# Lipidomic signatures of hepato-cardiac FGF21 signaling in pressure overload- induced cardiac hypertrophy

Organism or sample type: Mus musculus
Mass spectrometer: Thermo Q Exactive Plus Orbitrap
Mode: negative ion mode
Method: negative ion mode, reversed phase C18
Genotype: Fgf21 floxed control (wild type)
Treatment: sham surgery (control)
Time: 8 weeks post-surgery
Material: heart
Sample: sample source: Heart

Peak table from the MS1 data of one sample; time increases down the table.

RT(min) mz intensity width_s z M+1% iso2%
5.19 925.5804 7.3e4 5 - - -
5.19 215.8453 6.8e4 11 - - -
5.19 197.8557 5.9e4 9 - - -
5.20 334.8555 2.6e5 13 - - -
5.20 832.5504 9.3e4 8 1 55 -
5.20 746.6088 8.5e4 4 - - -
5.20 985.4756 6.8e4 5 - - -
5.20 277.0106 6.6e4 22 - - -
5.20 493.0309 6.1e4 6 - - -
5.21 258.9008 2.4e5 14 - - -
5.21 926.5931 8.4e4 6 - - -
5.21 202.8563 8.3e4 13 - - -
5.21 243.9528 6.8e4 12 - - -
5.22 201.8581 3.1e5 13 - - -
5.22 924.5773 1.8e5 6 - - -
5.22 186.1125 1.5e5 74 - - -
5.22 311.1636 1.3e5 22 - - -
5.22 323.0136 1.1e5 38 - - -
5.22 777.4723 1.0e5 5 - - -
5.22 236.9952 6.8e4 60 - - -
5.22 230.9876 6.7e4 13 - - -
5.22 219.0044 6.4e4 62 - - -
5.22 421.0121 5.7e4 18 - - -
5.23 769.5030 3.2e5 7 1 45 -
5.23 330.8576 1.9e5 14 - - -
5.23 221.1289 1.3e5 59 - - -
5.23 207.8777 1.2e5 10 - - -
5.23 210.8476 1.2e5 9 - - -
5.23 205.8769 9.4e4 10 - - -
5.23 247.8237 9.0e4 12 - - -
5.23 235.1449 6.9e4 40 - - -
5.23 264.9907 5.8e4 37 - - -
5.25 204.8781 1.1e5 11 - - -
5.25 920.4394 9.0e4 6 - - -
5.25 579.0278 7.3e4 50 - - -
5.25 559.0409 6.1e4 14 - - -
5.25 209.8798 6.0e4 4 - - -
5.26 174.8597 2.9e5 8 - - -
5.26 212.8486 2.6e5 8 - - -
5.26 934.4396 2.5e5 8 - - -
5.26 209.8489 2.4e5 6 - - -
5.26 182.8604 2.1e5 6 - - -
5.26 725.6418 1.9e5 10 - - -
5.26 176.8580 1.5e5 6 - - -
5.26 214.8457 1.1e5 8 - - -
5.26 150.8882 1.0e5 12 - - -
5.26 179.8559 1.0e5 8 - - -
5.26 180.9883 8.3e4 114 - - -
5.26 834.5298 8.0e4 10 - - -
5.26 211.8466 6.9e4 7 - - -
5.26 693.0374 6.8e4 13 - - -
5.26 349.0133 6.5e4 42 - - -
5.26 545.0254 6.3e4 55 - - -
5.28 962.3892 3.4e5 5 1 63 -
5.28 178.8577 3.0e5 8 - - -
5.28 177.8588 2.9e5 8 - - -
5.28 961.3893 2.8e5 5 - - -
5.28 473.2828 2.5e5 9 1 27 -
5.28 958.3901 2.5e5 5 1 48 48
5.28 210.8478 2.3e5 4 - - -
5.28 179.8590 1.9e5 7 - - -
5.28 182.8555 1.8e5 7 - - -
5.28 206.8499 1.8e5 6 - - -
5.28 902.4282 1.6e5 4 - - -
5.28 214.8507 1.4e5 5 - - -
5.28 180.8548 1.3e5 8 - - -
5.28 211.8491 1.2e5 4 - - -
5.28 184.8576 1.1e5 5 - - -
5.28 884.4404 9.9e4 4 - - -
5.28 208.8482 9.4e4 7 - - -
5.28 764.5237 9.4e4 8 - - -
5.28 181.8561 9.3e4 5 - - -
5.28 212.8449 8.2e4 4 - - -
5.28 547.0216 7.4e4 62 - - -
5.28 513.0186 7.4e4 32 - - -
5.28 253.1193 7.3e4 16 - - -
5.28 224.9978 7.2e4 27 - - -
5.28 381.0198 7.1e4 11 - - -
5.28 419.0330 6.9e4 22 - - -
5.28 489.0379 6.7e4 9 - - -
5.28 395.0151 6.4e4 16 - - -
5.28 541.0507 6.2e4 29 - - -
5.29 854.4957 1.7e5 8 1 50 -
5.29 262.9950 1.0e5 38 - - -
5.29 368.9996 8.3e4 64 - - -
5.29 220.9837 7.1e4 59 - - -
5.29 601.0306 6.9e4 17 - - -
5.29 417.0170 6.6e4 10 - - -
5.29 298.9960 6.4e4 11 - - -
5.29 705.0573 6.0e4 5 - - -
5.29 274.9958 5.8e4 25 - - -
5.31 883.5348 2.9e5 7 1 64 24
5.31 746.6143 1.6e5 8 1 44 -
5.31 709.6472 1.0e5 8 1 57 -
5.31 808.5508 8.7e4 16 1 71 -
5.31 429.0368 7.8e4 22 - - -
5.31 315.0077 7.2e4 60 - - -
5.31 295.0012 6.4e4 67 - - -
5.31 587.0352 6.2e4 5 - - -
5.31 731.6218 6.1e4 7 - - -
5.31 453.0186 6.0e4 34 - - -
5.32 762.6008 2.5e5 17 1 46 -
5.32 795.5187 1.2e5 9 1 58 -
5.32 964.5384 9.9e4 7 1 60 -
5.32 543.0465 8.3e4 16 - - -
5.32 465.0180 7.5e4 70 - - -
5.32 998.4918 7.0e4 4 - - -
5.32 463.0223 7.0e4 17 - - -
5.32 643.0406 6.4e4 62 - - -
5.32 495.0091 6.1e4 8 - - -
5.33 999.4911 1.3e5 8 1 48 -
5.33 867.5514 8.8e4 9 - - -
5.33 827.5548 8.5e4 7 - - -
5.33 742.6321 8.0e4 10 1 55 -
5.33 816.5647 6.5e4 21 - - -
5.33 583.0397 5.9e4 32 - - -
5.33 231.0046 5.8e4 34 - - -
5.35 834.5665 1.9e5 14 1 56 -
5.35 802.5524 1.4e5 24 - - -
5.35 815.5620 7.0e4 36 - - -
5.35 401.0429 6.0e4 26 - - -
5.36 744.4980 9.5e4 7 - - -
5.38 219.1132 1.1e5 55 - - -
5.42 243.9528 6.8e4 13 - - -
5.42 177.9074 5.8e4 9 - - -
5.43 778.5693 1.6e5 6 1 57 -
5.43 274.8959 6.7e4 8 - - -
5.44 198.9034 1.7e5 9 - - -
5.44 845.4285 1.2e5 9 1 46 -
5.44 890.5929 9.4e4 5 1 67 -
5.46 216.8531 1.6e5 10 - - -
5.46 226.9086 9.8e4 10 - - -
5.46 171.8842 7.7e4 8 - - -
5.47 790.5397 2.2e5 5 1 43 -
5.47 228.9051 8.4e4 23 - - -
5.47 537.0179 6.2e4 31 - - -
5.47 230.9876 6.1e4 16 - - -
5.49 212.9973 8.8e4 40 - - -
5.49 159.0551 6.7e4 49 - - -
5.49 389.0061 5.9e4 33 - - -
5.50 848.5457 7.2e4 7 - - -
5.50 391.0024 7.1e4 30 - - -
5.50 569.0240 5.9e4 20 - - -
5.52 342.8555 1.2e5 16 - - -
5.52 235.1448 7.3e4 29 - - -
5.52 245.0040 6.9e4 21 - - -
5.53 975.4909 1.8e5 7 1 58 -
5.54 843.5520 1.8e5 6 1 62 -
5.54 766.5398 1.4e5 8 1 51 -
5.54 974.4922 1.4e5 5 - - -
5.54 940.5382 1.4e5 6 1 77 -
5.54 325.1807 1.2e5 74 - - -
5.54 816.5341 1.2e5 5 1 57 -
5.54 836.5241 9.6e4 6 - - -
5.54 894.5495 9.2e4 10 - - -
5.54 341.8576 8.6e4 17 - - -
5.54 773.5254 7.5e4 7 - - -
5.54 401.0059 7.0e4 27 - - -
5.55 839.6194 1.7e5 49 - - -
5.55 311.1637 1.3e5 30 - - -
5.55 885.5507 1.2e5 6 1 36 -
5.55 796.5145 1.0e5 7 1 72 -
5.55 747.6101 6.7e4 7 - - -
5.55 866.5352 6.0e4 5 - - -
5.55 603.0476 5.9e4 20 - - -
5.58 823.6250 7.1e4 22 - - -
5.59 712.4928 1.8e5 7 1 43 -
5.59 808.5147 7.7e4 11 1 51 -
5.59 205.0085 6.0e4 24 - - -
5.62 888.5767 6.5e4 7 - - -
5.62 184.8629 6.1e4 20 - - -
5.63 245.8242 3.7e5 12 - - -
5.63 217.8776 1.8e5 12 - - -
5.63 340.2037 1.3e5 50 - - -
5.63 240.9111 1.1e5 14 - - -
5.63 230.9879 6.4e4 14 - - -
5.63 313.1651 5.9e4 11 - - -
5.63 203.8774 5.8e4 11 - - -
5.64 242.8233 3.4e5 14 - - -
5.64 332.8559 1.8e5 14 - - -
5.64 832.5509 1.3e5 8 1 52 -
5.64 202.8564 1.1e5 14 - - -
5.64 161.9124 8.9e4 12 - - -
5.64 215.8453 8.4e4 14 - - -
5.64 301.8663 6.9e4 14 - - -
5.66 338.8580 2.0e5 13 - - -
5.66 911.4386 8.7e4 7 - - -
5.67 178.8577 1.2e5 9 - - -
5.67 150.8883 6.5e4 24 - - -
5.67 298.8670 5.9e4 25 - - -
5.67 784.5506 5.9e4 6 - - -
5.69 248.8256 3.4e5 12 - - -
5.69 334.8556 3.1e5 13 - - -
5.69 330.8575 2.7e5 12 - - -
5.69 335.8567 2.1e5 13 - - -
5.69 183.9162 1.4e5 15 - - -
5.69 227.9066 1.3e5 14 - - -
5.69 182.9183 7.0e4 25 - - -
5.69 259.9009 6.8e4 12 - - -
5.69 376.8363 6.6e4 14 - - -
5.69 787.5404 6.0e4 5 - - -
5.70 258.9008 2.8e5 13 - - -
5.70 198.8635 1.7e5 14 - - -
5.70 243.9057 1.7e5 13 - - -
5.70 171.8842 1.1e5 12 - - -
5.70 201.8790 9.7e4 11 - - -
5.70 274.8960 7.2e4 13 - - -
5.70 177.8879 6.5e4 7 - - -
5.70 241.8252 5.8e4 11 - - -
5.72 926.5930 2.3e5 7 1 71 26
5.72 822.5303 1.8e5 7 1 39 -
5.72 247.8237 1.0e5 16 - - -
5.72 349.8172 7.1e4 11 - - -
5.72 197.8557 6.8e4 14 - - -
5.73 198.9034 3.4e5 12 - - -
5.73 333.8566 3.2e5 14 - - -
5.73 847.5348 1.3e5 7 1 64 -
5.73 304.8660 1.0e5 12 - - -
5.73 247.8921 8.7e4 11 - - -
5.75 937.4549 6.5e4 3 - - -
5.76 820.5507 2.6e5 5 1 51 -
5.76 866.5928 1.5e5 10 1 49 -
5.76 902.5934 1.4e5 9 1 48 -
5.76 359.8461 9.3e4 27 - - -
5.76 301.0118 6.4e4 33 - - -
5.77 838.5613 3.8e5 13 1 50 15
5.78 212.9972 8.5e4 5 - - -
5.80 397.0309 6.3e4 19 - - -
5.81 999.4912 3.2e5 6 1 48 -
5.81 493.0496 7.2e4 13 - - -
5.81 533.0425 6.2e4 62 - - -
5.81 349.0131 6.1e4 4 - - -
5.81 525.0184 6.0e4 4 - - -
5.81 607.0226 5.9e4 8 - - -
5.81 369.0362 5.8e4 31 - - -
5.83 998.4913 1.9e5 18 - - -
5.83 234.9290 1.5e5 16 - - -
5.83 733.5029 1.4e5 15 - - -
5.83 405.0172 1.0e5 34 - - -
5.86 802.5387 2.4e5 12 - - -
5.86 746.6106 2.1e5 26 - - -
5.86 966.5413 1.5e5 4 - - -
5.86 243.0772 1.3e5 73 - - -
5.86 177.8876 8.4e4 11 - - -
5.86 365.0039 8.1e4 10 - - -
5.86 333.0182 7.1e4 9 - - -
5.87 791.5277 2.9e5 9 - - -
5.87 687.5453 2.0e5 6 - - -
5.87 726.6450 1.8e5 5 - - -
5.87 176.8863 1.7e5 10 - - -
5.87 200.9970 1.3e5 11 - - -
5.87 709.6465 1.3e5 11 - - -
5.87 339.0083 1.0e5 21 - - -
5.88 224.8793 2.8e5 7 - - -
5.88 246.9997 1.6e5 16 - - -
5.88 172.8885 1.4e5 11 - - -
5.88 180.9722 1.3e5 20 - - -
5.88 337.0296 1.3e5 14 - - -
5.88 250.9947 1.2e5 42 - - -
5.88 849.7509 1.2e5 4 - - -
5.88 373.0109 1.1e5 27 - - -
5.88 371.0150 1.1e5 10 - - -
5.88 447.0277 8.6e4 63 - - -
5.88 597.0550 8.5e4 15 - - -
5.88 152.9955 7.9e4 13 - - -
5.88 230.9877 7.8e4 14 - - -
5.88 293.1795 6.9e4 56 - - -
5.90 157.8838 3.8e5 11 - - -
5.90 218.8770 3.0e5 11 - - -
5.90 175.8875 1.8e5 13 - - -
5.90 808.5511 1.2e5 8 - - -
5.90 437.0235 1.1e5 14 - - -
5.90 387.0268 1.0e5 18 - - -
5.90 201.0870 8.0e4 7 - - -
5.91 178.8871 2.5e5 15 - - -
5.91 790.5138 1.3e5 7 - - -
5.91 174.0758 1.3e5 5 - - -
5.91 259.0008 1.2e5 32 - - -
5.91 238.9318 9.4e4 17 - - -
5.91 543.0463 8.4e4 17 - - -
5.91 196.8779 8.2e4 9 - - -
5.91 215.0129 5.9e4 26 - - -
5.93 221.8779 2.7e5 11 - - -
5.93 918.5482 2.1e5 16 1 62 -
5.93 842.5291 1.6e5 11 1 58 -
5.93 150.8880 1.4e5 8 - - -
5.93 218.9879 1.1e5 31 - - -
5.93 178.8576 1.1e5 5 - - -
5.93 363.0089 1.0e5 8 - - -
5.93 255.2326 9.8e4 7 - - -
5.93 515.0509 8.1e4 9 - - -
5.93 479.0337 7.8e4 30 - - -
5.95 919.4429 3.7e5 5 1 44 -
5.95 160.8849 3.0e5 27 - - -
5.95 946.3949 2.3e5 4 - - -
5.95 918.4434 2.3e5 6 - - -
5.95 1000.4927 2.2e5 7 - - -
5.95 945.3954 2.0e5 4 - - -
5.95 158.8891 1.8e5 10 - - -
5.95 950.3977 1.6e5 6 - - -
5.95 177.8587 1.6e5 7 - - -
5.95 763.6037 1.3e5 3 - - -
5.95 180.8893 1.2e5 14 - - -
5.95 186.9977 1.1e5 33 - - -
5.95 159.9770 9.7e4 3 - - -
5.95 236.9950 9.3e4 5 - - -
5.95 469.0294 8.7e4 15 - - -
5.95 182.9863 7.7e4 11 - - -
5.95 747.6109 7.7e4 4 - - -
5.95 433.0118 7.7e4 21 - - -
5.95 299.0134 7.6e4 10 - - -
5.95 174.8600 6.2e4 7 - - -
5.96 473.2827 2.5e5 35 - - -
5.96 164.8877 2.3e5 6 - - -
5.96 258.0073 1.7e5 9 - - -
5.96 236.9298 1.7e5 49 - - -
5.96 161.8881 1.4e5 4 - - -
5.96 291.0074 1.3e5 14 - - -
5.96 230.9311 1.2e5 20 - - -
5.96 226.9941 1.2e5 22 - - -
5.96 792.5477 1.2e5 4 - - -
5.96 289.0115 1.0e5 6 - - -
5.96 305.0230 1.0e5 21 - - -
5.96 192.9884 9.6e4 35 - - -
5.96 188.9970 9.1e4 24 - - -
5.96 166.8899 8.7e4 6 - - -
5.96 356.9994 8.1e4 20 - - -
5.96 212.9969 8.1e4 4 - - -
5.96 365.0247 8.0e4 13 - - -
5.98 206.9416 2.8e5 38 - - -
5.98 200.9391 2.7e5 42 - - -
5.98 248.9730 1.5e5 39 - - -
5.98 351.0089 1.1e5 14 - - -
5.98 732.4981 9.8e4 4 - - -
5.98 419.0331 9.7e4 10 - - -
5.98 323.0135 9.4e4 21 - - -
5.98 368.9994 8.1e4 6 - - -
5.98 229.0089 7.6e4 20 - - -
5.98 209.0034 7.5e4 5 - - -
5.98 541.0306 7.5e4 18 - - -
5.98 207.0042 7.4e4 12 - - -
5.98 303.0073 6.5e4 11 - - -
5.98 235.9304 6.2e4 10 - - -
5.99 262.9949 8.6e4 20 - - -
5.99 224.9977 5.9e4 20 - - -
5.99 195.0064 5.7e4 19 - - -
6.00 233.9303 1.2e5 11 - - -
6.00 487.0206 7.0e4 20 - - -
6.00 235.1083 6.8e4 19 - - -
6.00 231.0045 6.5e4 19 - - -
6.00 1001.4940 5.8e4 9 - - -
6.00 385.0117 5.7e4 16 - - -
6.01 341.0041 9.2e4 24 - - -
6.01 778.5397 8.5e4 5 - - -
6.01 220.9836 8.0e4 20 - - -
6.01 449.0239 7.0e4 6 - - -
6.01 575.0159 6.6e4 8 - - -
6.01 417.0174 6.4e4 12 - - -
6.02 154.9729 9.1e4 10 - - -
6.02 315.0276 6.6e4 8 - - -
6.02 513.0359 6.4e4 10 - - -
6.02 864.5767 6.3e4 6 - - -
6.02 340.8598 6.0e4 8 - - -
6.02 597.0184 5.7e4 6 - - -
6.03 822.5668 1.6e5 9 1 46 -
6.03 273.0168 9.0e4 18 - - -
6.03 397.0309 5.7e4 14 - - -
6.05 817.5579 1.3e5 8 - - -
6.05 894.5707 1.1e5 7 - - -
6.05 369.0362 6.9e4 20 - - -
6.05 401.0059 6.0e4 17 - - -
6.05 177.8878 6.0e4 9 - - -
6.05 232.9838 6.0e4 7 - - -
6.05 720.4983 5.9e4 7 - - -
6.05 399.0270 5.9e4 11 - - -
6.06 814.5611 1.5e5 12 1 68 -
6.06 893.5672 1.2e5 9 - - -
6.06 812.5247 9.6e4 11 - - -
6.06 222.9993 9.2e4 10 - - -
6.06 206.9718 7.1e4 13 - - -
6.06 789.5284 5.8e4 9 - - -
6.07 744.4981 3.0e5 8 1 59 15
6.07 1025.5073 1.7e5 8 1 70 35
6.07 866.5481 1.0e5 8 - - -
6.07 501.0364 6.0e4 21 - - -
6.09 816.5555 1.9e5 8 - - -
6.09 990.5541 1.4e5 8 1 75 34
6.09 341.8576 8.3e4 10 - - -
6.09 944.5639 7.5e4 8 1 52 -
6.09 453.0182 6.6e4 21 - - -
6.10 838.5409 1.1e5 11 1 37 -
6.10 1024.5084 1.1e5 8 - - -
6.10 750.5093 6.3e4 15 - - -
6.11 403.0212 7.3e4 11 - - -
6.11 212.9973 6.6e4 17 - - -
6.11 235.1448 6.4e4 19 - - -
6.11 395.0154 6.1e4 17 - - -
6.11 251.1400 5.8e4 16 - - -
6.12 859.5879 3.8e5 19 1 66 23
6.12 164.8942 3.5e5 13 - - -
